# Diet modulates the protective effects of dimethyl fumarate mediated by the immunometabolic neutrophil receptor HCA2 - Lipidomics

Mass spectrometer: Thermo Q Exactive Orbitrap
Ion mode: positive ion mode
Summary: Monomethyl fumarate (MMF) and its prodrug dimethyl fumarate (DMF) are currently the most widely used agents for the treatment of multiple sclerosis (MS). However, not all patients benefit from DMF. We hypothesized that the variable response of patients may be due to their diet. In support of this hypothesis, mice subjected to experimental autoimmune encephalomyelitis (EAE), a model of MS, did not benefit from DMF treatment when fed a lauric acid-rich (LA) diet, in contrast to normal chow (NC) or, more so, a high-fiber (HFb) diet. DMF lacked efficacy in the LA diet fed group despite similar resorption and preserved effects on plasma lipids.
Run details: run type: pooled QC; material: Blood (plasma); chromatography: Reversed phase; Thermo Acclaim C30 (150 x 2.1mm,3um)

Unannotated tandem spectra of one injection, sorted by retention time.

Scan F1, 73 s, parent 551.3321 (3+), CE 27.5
133.0864 100
137.0592 28
155.0707 9
175.0949 7
177.1120 30
232.2548 7
239.1473 7
306.6328 9
314.8091 9
410.0825 10
617.5792 9

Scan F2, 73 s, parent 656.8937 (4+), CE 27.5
186.4276 33
243.1237 64
372.5561 62
485.5727 52
546.8135 56
639.3515 51
730.2846 58
778.1536 52
804.6740 54
965.0408 76
1290.7327 100
1593.7351 67

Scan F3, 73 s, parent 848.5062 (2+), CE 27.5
131.0709 9
133.0864 100
137.0597 6
155.0702 7
175.0966 6
177.1126 30
199.0970 4
221.1387 6
239.1504 5
283.1758 8
327.2029 8
371.2280 5
415.2563 5
459.2816 4
1655.8916 6
1656.9065 35
1657.9039 31
1658.9071 7

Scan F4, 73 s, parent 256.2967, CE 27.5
53.9308 1
60.9737 1
91.9529 2
116.0857 2
168.9020 2
195.2243 2
211.1802 2
256.3006 100

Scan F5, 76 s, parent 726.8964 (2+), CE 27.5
111.0445 13
133.0864 100
177.1128 21
277.1059 14
321.1320 19
365.1578 23
409.1844 26
453.2111 30
497.2374 34
541.2640 36
585.2911 25
1083.5603 17
1127.5907 26
1171.6123 37
1215.6396 54
1216.6390 12
1259.6650 52
1303.6945 36

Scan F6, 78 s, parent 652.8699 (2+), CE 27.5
91.9527 10
133.0864 100
177.1127 23
305.1572 12
349.1835 14
393.2112 17
437.2374 19
481.2625 20
525.2892 15
979.5385 11
1023.5578 18
1067.5852 22
1083.5649 10
1084.5654 10
1111.6127 25
1127.5872 10
1128.5796 11
1155.6423 18

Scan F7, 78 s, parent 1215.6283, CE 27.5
91.9524 5
135.0722 6
754.5427 1
1215.6399 100

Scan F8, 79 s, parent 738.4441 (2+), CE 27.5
111.0444 7
113.0600 7
131.0706 7
133.0864 100
137.0601 5
155.0709 7
175.0971 6
177.1127 29
199.0975 5
221.1391 4
239.1496 5
283.1769 7
287.1492 4
327.2030 5
1435.7677 5
1436.7731 21
1437.7731 24
1438.7719 6

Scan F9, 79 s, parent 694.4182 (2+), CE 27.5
111.0445 8
113.0603 5
131.0709 8
133.0864 100
137.0605 6
155.0709 8
175.0967 5
177.1128 27
195.1235 7
199.0971 4
221.1384 4
239.1497 8
243.1231 4
283.1759 7
375.2026 4
1348.7217 15
1349.7234 19
1350.7244 4

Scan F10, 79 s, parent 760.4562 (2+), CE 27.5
111.0444 8
113.0601 6
131.0707 7
133.0864 100
137.0603 5
155.0707 9
175.0972 5
177.1127 28
195.1234 4
221.1388 5
239.1499 5
283.1761 7
327.2032 5
419.2274 4
1479.7949 6
1480.8009 27
1481.8018 37
1482.7980 8

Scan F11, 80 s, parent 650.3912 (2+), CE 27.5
91.9508 9
95.0495 8
111.0444 11
113.0601 7
131.0709 9
133.0864 100
137.0604 6
155.0709 9
157.0869 5
175.0971 5
177.1129 28
195.1240 8
199.0969 6
239.1498 9
283.1759 5
375.2015 6
1260.6681 14
1261.6731 21

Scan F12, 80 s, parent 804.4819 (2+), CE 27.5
111.0445 7
113.0601 6
131.0708 9
133.0864 100
137.0597 5
155.0706 7
175.0966 6
177.1129 33
221.1393 5
239.1498 6
243.1238 5
283.1752 6
327.2016 7
371.2291 5
1567.8623 16
1568.8542 75
1569.8550 85
1570.8406 18

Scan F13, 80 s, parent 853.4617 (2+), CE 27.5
853.4720 100
1683.9502 2

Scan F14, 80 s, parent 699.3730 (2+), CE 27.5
133.0863 3
177.1130 1
699.3798 100
1375.7675 4
1376.7640 1

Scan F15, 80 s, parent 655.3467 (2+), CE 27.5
95.0496 1
111.0446 1
113.0602 1
133.0864 7
137.0607 1
155.0713 1
177.1128 1
655.3535 100
963.5409 1
964.0355 1
1287.7168 4
1288.7213 1

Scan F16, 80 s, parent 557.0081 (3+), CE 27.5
119.7253 57
177.7885 74
193.0920 75
245.2684 79
285.7108 97
345.9798 96
391.5436 100

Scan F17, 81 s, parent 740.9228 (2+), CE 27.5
111.0444 11
133.0864 100
177.1130 26
305.1588 17
349.1832 19
393.2099 20
437.2371 23
481.2636 29
525.2909 20
569.3173 12
873.4723 13
917.4975 10
1111.6140 12
1155.6348 19
1199.6669 27
1243.6875 35
1287.7153 30
1331.7349 23

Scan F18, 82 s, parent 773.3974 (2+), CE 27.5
133.0864 4
167.5394 5
773.4070 51
1507.8486 100
1508.8507 33

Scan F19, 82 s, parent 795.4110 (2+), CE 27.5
133.0841 3
172.4305 5
795.4194 52
1551.8761 100
1552.8743 28

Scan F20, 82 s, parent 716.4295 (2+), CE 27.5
111.0445 8
113.0601 5
131.0708 9
133.0864 100
137.0600 5
155.0707 9
175.0968 6
177.1127 27
195.1235 6
199.0977 4
221.1382 4
239.1498 6
243.1232 5
283.1762 7
287.1498 5
327.2020 5
1392.7465 9
1393.7562 10

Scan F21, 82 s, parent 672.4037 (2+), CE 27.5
95.0493 8
99.0444 5
111.0444 10
113.0602 6
131.0707 7
133.0863 100
137.0601 8
155.0705 8
175.0970 4
177.1128 27
195.1239 7
199.0971 5
239.1494 7
283.1763 6
287.1495 5
331.1761 6
1304.6991 8
1305.7051 10

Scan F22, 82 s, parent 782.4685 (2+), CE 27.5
111.0444 7
113.0600 7
131.0707 8
133.0864 100
137.0597 5
155.0706 9
175.0971 6
177.1128 30
239.1492 6
283.1767 6
287.1501 4
327.2018 6
331.1758 5
371.2288 7
1523.8230 6
1524.8228 26
1525.8295 29
1526.8315 5

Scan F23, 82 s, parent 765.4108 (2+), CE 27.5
133.0862 2
765.4194 100
1507.8452 3

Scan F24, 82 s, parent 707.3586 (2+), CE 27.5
133.0865 15
152.8640 7
177.1121 4
707.3680 32
1375.7714 100
1376.7708 22

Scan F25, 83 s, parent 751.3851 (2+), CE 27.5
133.0843 7
162.6469 7
751.3930 47
1463.8236 100
1464.8223 27

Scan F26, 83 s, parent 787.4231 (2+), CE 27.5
133.0855 1
787.4325 100
1551.8717 2
1552.8578 1

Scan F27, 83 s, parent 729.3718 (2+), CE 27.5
133.0863 13
157.7555 7
177.1117 3
729.3804 36
1419.7968 100
1420.7994 24

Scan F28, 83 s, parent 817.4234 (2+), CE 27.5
133.0853 3
177.3238 4
817.4348 68
1595.9019 100
1596.8960 23

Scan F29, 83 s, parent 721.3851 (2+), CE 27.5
111.0446 1
133.0863 5
177.1132 1
721.3931 100
1419.7968 4
1420.7847 1

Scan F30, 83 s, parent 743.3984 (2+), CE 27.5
133.0863 6
155.0714 1
177.1130 2
743.4062 100
1463.8262 5
1464.8219 5
1465.8169 1
